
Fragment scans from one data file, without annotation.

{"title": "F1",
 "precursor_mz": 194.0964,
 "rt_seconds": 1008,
 "ms2": [[151.0524,354],[151.0549,336],[152.0610,755],[165.0679,920],[166.0643,245],[166.0749,245],[167.0730,1000],[167.0809,263],[167.0836,281],[167.0862,281],[177.0588,208],[178.0608,493]]}
